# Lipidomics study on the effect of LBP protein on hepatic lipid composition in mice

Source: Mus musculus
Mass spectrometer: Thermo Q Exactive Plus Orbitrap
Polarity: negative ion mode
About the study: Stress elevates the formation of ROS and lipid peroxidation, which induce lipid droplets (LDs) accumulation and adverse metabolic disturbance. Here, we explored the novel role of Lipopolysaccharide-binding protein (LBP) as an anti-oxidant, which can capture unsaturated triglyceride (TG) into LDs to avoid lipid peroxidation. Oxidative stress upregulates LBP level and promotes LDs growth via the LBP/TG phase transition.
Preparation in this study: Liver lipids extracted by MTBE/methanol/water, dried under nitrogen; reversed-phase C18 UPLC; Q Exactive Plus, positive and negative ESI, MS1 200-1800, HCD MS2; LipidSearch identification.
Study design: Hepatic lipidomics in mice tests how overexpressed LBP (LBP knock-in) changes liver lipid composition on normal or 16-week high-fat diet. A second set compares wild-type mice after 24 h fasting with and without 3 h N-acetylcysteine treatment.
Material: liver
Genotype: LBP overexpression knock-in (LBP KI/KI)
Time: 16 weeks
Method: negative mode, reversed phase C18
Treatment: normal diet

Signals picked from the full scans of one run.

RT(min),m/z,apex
15.58,400.9064,8.0e4
15.58,536.8806,7.9e4
15.58,646.8531,7.1e4
15.58,666.8370,6.9e4
15.58,333.9359,6.8e4
15.58,512.8753,6.2e4
15.58,507.8728,6.0e4
15.58,640.8379,5.2e4
15.58,411.8784,5.0e4
15.58,330.8652,4.5e4
15.61,446.9029,2.2e5
15.61,384.8595,1.3e5
15.61,578.8659,1.2e5
15.61,656.8818,1.1e5
15.61,436.8748,8.9e4
15.61,504.8618,8.7e4
15.61,444.8881,6.6e4
15.61,572.8492,6.5e4
15.61,500.8501,5.8e4
15.61,511.8496,5.1e4
15.61,432.8626,4.9e4
15.63,306.9170,2.7e5
15.63,374.9040,2.1e5
15.63,514.8898,1.7e5
15.63,262.8779,1.6e5
15.63,510.8780,1.5e5
15.63,582.8774,1.0e5
15.63,468.8934,8.9e4
15.63,452.8458,7.7e4
15.63,650.8647,6.4e4
15.63,520.8332,6.0e4
15.63,332.9197,5.7e4
15.63,404.8795,5.6e4
15.63,469.9103,5.5e4
15.63,466.8390,5.3e4
15.63,568.8372,5.3e4
15.63,385.9363,5.1e4
15.63,537.8972,4.6e4
15.63,556.8767,4.5e4
15.65,1397.9399,2.2e5
15.65,1419.9223,9.5e4
15.65,456.8585,6.5e4
15.68,1513.9257,1.7e5
15.68,223.0264,7.1e4
15.68,1581.9115,6.0e4
15.68,262.8046,4.8e4
15.68,299.2207,4.6e4
15.70,763.5722,1.0e5
15.70,238.8682,4.3e4
15.72,254.7728,2.2e5
15.72,1529.9089,1.1e5
15.72,1675.9155,8.4e4
15.72,1487.9194,5.8e4
15.72,240.8690,5.5e4
15.72,231.1221,4.3e4
15.74,252.7758,3.2e5
15.74,264.7647,2.8e5
15.74,1607.9297,1.6e5
15.74,1549.8929,1.1e5
15.74,344.7108,8.7e4
15.74,1599.8832,8.3e4
15.74,362.4927,8.3e4
15.74,1556.9256,7.0e4
15.74,362.7438,6.9e4
15.74,215.0651,6.0e4
15.74,1618.8862,5.7e4
15.74,299.8731,4.7e4
15.74,262.1359,4.4e4
15.74,214.9532,4.4e4
15.77,260.7700,3.7e5
15.77,257.8173,7.9e4
15.77,214.9921,6.8e4
15.77,213.1479,6.1e4
15.77,248.0546,5.6e4
15.77,764.5752,5.4e4
15.79,1497.9676,3.5e5
15.79,301.5441,1.8e5
15.79,266.7625,1.1e5
15.79,1565.9550,8.5e4
15.79,317.8282,4.4e4
15.79,296.2293,4.3e4
15.81,216.0049,1.7e5
15.83,283.2258,4.2e4
15.86,468.8934,8.8e4
15.86,1437.9714,7.1e4
15.86,1503.0058,5.0e4
15.88,520.8334,5.4e4
15.90,436.8747,9.9e4
15.90,588.8214,6.5e4
15.90,398.8521,6.3e4
15.90,714.8400,5.2e4
15.90,440.8862,4.9e4
15.90,636.8238,4.4e4
15.93,520.9067,3.1e5
15.93,510.8782,2.1e5
15.93,504.8616,8.6e4
15.93,316.8724,8.4e4
15.93,466.8392,6.0e4
15.93,572.8492,5.5e4
15.93,580.8637,5.5e4
15.93,640.8370,5.4e4
15.93,1463.9870,5.3e4
15.93,604.8686,5.2e4
15.93,656.8091,4.6e4
15.93,592.8332,4.2e4
15.95,588.8946,1.9e5
15.95,578.8658,1.3e5
15.95,598.8503,1.1e5
15.95,656.8819,9.9e4
15.95,536.8804,7.0e4
15.95,469.1071,6.2e4
15.95,650.8651,5.7e4
15.95,724.8681,5.5e4
15.95,568.8369,5.2e4
15.95,524.8453,5.1e4
15.95,453.9229,4.9e4
15.95,430.9254,4.7e4
15.97,446.9031,2.0e5
15.97,368.8872,9.7e4
15.97,469.9102,4.6e4
15.99,1399.9560,1.5e5
16.02,448.6360,3.3e5
16.02,266.7625,1.2e5
16.02,355.7033,7.1e4
16.02,1515.9382,6.2e4
16.04,1541.9555,2.0e5
16.04,1609.9454,8.0e4
16.04,1531.9252,6.6e4
16.04,1619.8951,4.9e4
16.04,301.5428,4.9e4
16.04,203.0906,4.3e4
16.04,511.8493,4.2e4
16.06,1499.9833,1.6e5
16.06,223.0264,6.7e4
16.06,1567.9684,4.8e4
16.11,507.8726,9.4e4
16.11,472.8304,4.8e4
16.13,326.9011,2.6e5
16.13,500.8234,9.0e4
16.13,304.9120,5.9e4
16.13,215.0272,5.3e4
16.13,571.8658,4.5e4
16.15,332.9196,6.1e4
16.15,272.8335,4.7e4
16.18,378.9159,3.3e5
16.18,402.8822,1.1e5
16.18,293.2103,4.5e4
16.20,306.9353,5.7e4
16.27,512.8752,6.2e4
16.27,835.6115,5.0e4
16.29,1427.9878,3.4e5
16.29,1401.9720,2.6e5
16.29,805.6191,1.9e5
16.29,1423.9528,9.8e4
16.29,364.8750,6.1e4
16.29,502.8464,4.6e4
16.32,1455.0054,1.6e5
16.32,443.8625,8.3e4
16.32,444.8881,8.2e4
16.32,1480.0144,7.7e4
16.32,500.8493,7.0e4
16.32,401.9229,6.4e4
16.32,887.5250,6.1e4
16.34,315.8313,5.1e4
16.36,334.8954,4.8e4
16.38,384.8596,1.4e5
16.38,807.6208,5.1e4
16.38,537.0939,4.5e4
16.38,556.8772,4.4e4
16.40,207.8681,5.9e4
16.40,429.8572,4.3e4
16.43,404.8792,6.6e4
16.43,404.9261,4.8e4
16.47,361.1610,1.7e5
16.47,443.0673,7.4e4
16.47,223.0265,5.4e4
16.50,309.1691,7.1e4
16.50,378.2734,5.1e4
16.50,249.1477,4.9e4
16.52,216.0050,1.7e5
16.52,214.9923,6.4e4
16.52,299.1843,5.2e4
16.54,1403.9877,1.8e5
16.54,1430.0022,7.2e4
16.54,1095.8990,5.8e4
16.54,317.9491,5.6e4
16.54,217.9964,5.6e4
16.57,439.8855,1.8e5
16.57,215.0272,4.6e4
16.59,530.8625,9.7e4
16.59,333.9361,7.1e4
16.61,588.8946,1.6e5
16.61,375.8754,8.4e4
16.61,646.8529,6.7e4
16.61,425.8625,6.5e4
16.61,386.8564,5.9e4
16.61,493.8495,4.5e4
16.61,640.8362,4.3e4
16.63,520.9069,2.8e5
16.63,442.8913,2.2e5
16.63,238.9299,2.1e5
16.63,510.8782,1.6e5
16.63,507.8726,7.8e4
16.63,504.8618,7.1e4
16.63,398.8520,7.0e4
16.63,568.8369,5.7e4
16.63,401.9229,5.6e4
16.63,429.8569,5.0e4
16.63,366.8723,5.0e4
16.63,575.8604,4.2e4
16.63,466.8391,4.2e4
16.66,368.8873,8.9e4
16.66,376.9009,8.2e4
16.66,357.8755,8.1e4
16.66,656.8811,7.1e4
16.66,520.8332,5.8e4
16.66,714.8402,5.4e4
16.66,502.8466,4.9e4
16.66,588.8210,4.3e4
16.66,666.8381,4.3e4
16.68,401.1203,9.2e4
16.68,443.8626,8.9e4
16.68,231.8693,6.6e4
16.68,512.8757,5.4e4
16.68,394.8503,5.0e4
16.68,537.0943,4.7e4
16.70,374.9041,2.1e5
16.70,254.7730,6.7e4
16.70,571.8660,4.2e4
16.73,265.9490,4.4e4
16.75,239.1271,6.5e4
16.75,215.0238,5.9e4
16.77,229.8724,1.7e5
16.77,299.9586,6.6e4
16.77,215.0666,6.3e4
16.77,227.1634,4.4e4
16.79,361.1607,2.4e5
16.79,242.1744,1.2e5
16.79,344.1331,1.1e5
16.79,221.1529,7.9e4
16.79,225.9582,7.6e4
16.79,230.0473,6.6e4
16.79,336.9395,4.8e4
16.79,229.1791,4.5e4
16.79,405.2651,4.3e4
16.81,239.9012,2.3e5
16.81,377.2704,1.7e5
16.81,236.1036,1.2e5
16.81,364.7306,5.5e4
16.81,316.0342,4.6e4
16.84,588.6877,3.0e5
16.84,380.2690,7.1e4
16.84,312.2242,6.3e4
16.84,443.0671,5.3e4
16.84,257.2103,4.9e4
16.86,208.9427,5.1e4
16.86,493.8499,4.9e4
16.88,468.8936,7.0e4
16.88,656.8812,5.2e4
16.88,646.8526,5.0e4
16.88,243.0856,5.0e4
16.88,588.8214,4.8e4
16.88,575.8599,4.5e4
16.91,510.8781,1.7e5
16.91,588.8946,1.3e5
16.91,376.9009,9.7e4
16.91,469.1068,8.3e4
16.91,298.8852,7.0e4
16.91,300.9002,6.9e4
16.91,398.8518,6.3e4
16.91,536.8805,6.0e4
16.91,401.9231,6.0e4
16.91,512.8755,5.8e4
16.91,511.8496,5.1e4
16.91,298.8528,4.3e4
16.93,442.8912,2.0e5
16.93,446.9032,1.6e5
16.93,462.8753,1.2e5
16.93,503.8783,1.0e5
16.93,368.8873,8.3e4
16.93,572.1748,5.3e4
16.95,292.7712,4.8e4
16.98,306.9170,3.1e5
16.98,520.9068,2.7e5
16.98,374.9041,2.3e5
16.98,930.8451,1.3e5
16.98,514.8897,1.2e5
16.98,586.6853,1.2e5
16.98,578.8659,1.2e5
16.98,401.1201,1.1e5
16.98,240.9268,7.5e4
16.98,206.9407,6.8e4
16.98,452.8463,6.6e4
16.98,956.8592,5.9e4
16.98,598.8502,5.2e4
16.98,466.8391,4.9e4
17.00,252.7759,1.0e5
17.00,296.8883,1.0e5
17.00,364.8751,9.2e4
17.00,530.8624,8.4e4
17.00,443.8627,8.4e4
17.00,375.8755,7.7e4
17.00,262.8047,5.5e4
17.00,469.9100,4.5e4
17.04,214.9983,1.8e5
17.04,879.6598,5.9e4
17.04,203.0908,4.7e4
17.06,361.1609,2.1e5
17.06,362.7338,7.4e4
17.06,243.1948,5.6e4
17.09,379.2660,2.8e5
17.09,221.0229,1.3e5
17.09,285.9065,8.9e4
17.09,472.3331,4.9e4
17.09,429.1481,4.6e4
17.09,262.1361,4.4e4
17.09,209.1165,4.3e4
17.11,214.9492,5.9e4
17.11,297.1687,5.5e4
17.13,598.8505,5.4e4
17.16,442.8914,1.9e5
17.16,877.6585,1.3e5
17.16,588.8944,1.2e5
17.16,275.8779,6.8e4
17.16,223.9764,6.3e4
17.16,646.8526,6.1e4
17.16,511.8497,4.3e4
17.18,308.9143,1.0e5
17.18,514.8902,8.7e4
17.18,376.9012,6.9e4
17.18,512.8754,5.8e4
17.18,536.8807,5.3e4
17.20,500.8491,8.9e4
17.20,398.8521,7.4e4
17.20,504.8617,6.5e4
17.20,582.8777,4.3e4
17.22,432.8625,9.2e4
17.22,434.8595,6.0e4
17.22,502.8466,5.7e4
17.22,568.8367,5.7e4
17.22,520.8334,4.7e4
17.25,374.9042,2.0e5
17.25,510.8783,1.5e5
17.25,656.8820,6.8e4
17.25,530.8622,6.7e4
17.25,537.0943,4.6e4
17.27,225.1477,4.9e4
17.27,247.8082,4.5e4
17.27,958.8758,4.2e4
17.27,579.2384,4.2e4
17.29,413.8864,5.2e4
17.29,253.1062,4.3e4
17.31,273.1328,4.5e4
17.34,356.7004,3.6e5
17.34,375.7116,1.8e5
17.34,500.8234,1.4e5
17.34,377.7084,1.2e5
17.34,358.6981,8.3e4
17.34,379.7070,7.7e4
17.34,362.7339,5.8e4
17.34,215.0637,5.4e4
17.36,267.1585,4.5e4
17.38,272.8336,4.6e4
17.43,466.8393,5.8e4
17.43,433.8338,4.5e4
17.45,283.7764,5.6e4
17.45,502.8469,5.2e4
17.45,575.8607,4.8e4
17.47,987.7867,5.0e4
17.49,364.8754,8.4e4
17.49,570.8344,4.5e4
17.49,1001.6124,4.3e4
17.49,909.6769,4.2e4
17.52,919.7061,1.5e5
17.52,562.1460,5.5e4
17.52,323.9073,5.2e4
17.52,240.8691,4.4e4
17.52,571.8659,4.4e4
17.59,469.9101,5.9e4
17.70,260.7701,2.9e5
17.74,315.8313,8.5e4
17.74,265.9491,4.4e4
17.77,496.7515,4.3e4
17.79,366.8724,5.1e4
17.83,317.8290,6.9e4
17.88,262.7670,3.3e5
17.88,266.7626,9.1e4
17.88,355.7032,6.1e4
17.88,313.8786,4.6e4
17.88,391.8942,4.3e4
17.90,253.8078,5.2e4
17.90,587.2366,4.9e4
17.93,827.3861,5.0e4
17.97,267.8461,5.3e4
17.99,1102.8738,4.3e4
18.01,459.8814,5.0e4
18.04,219.8435,2.9e5
18.06,554.1137,7.9e4
18.08,1101.8702,4.7e4
18.11,265.8491,7.3e4
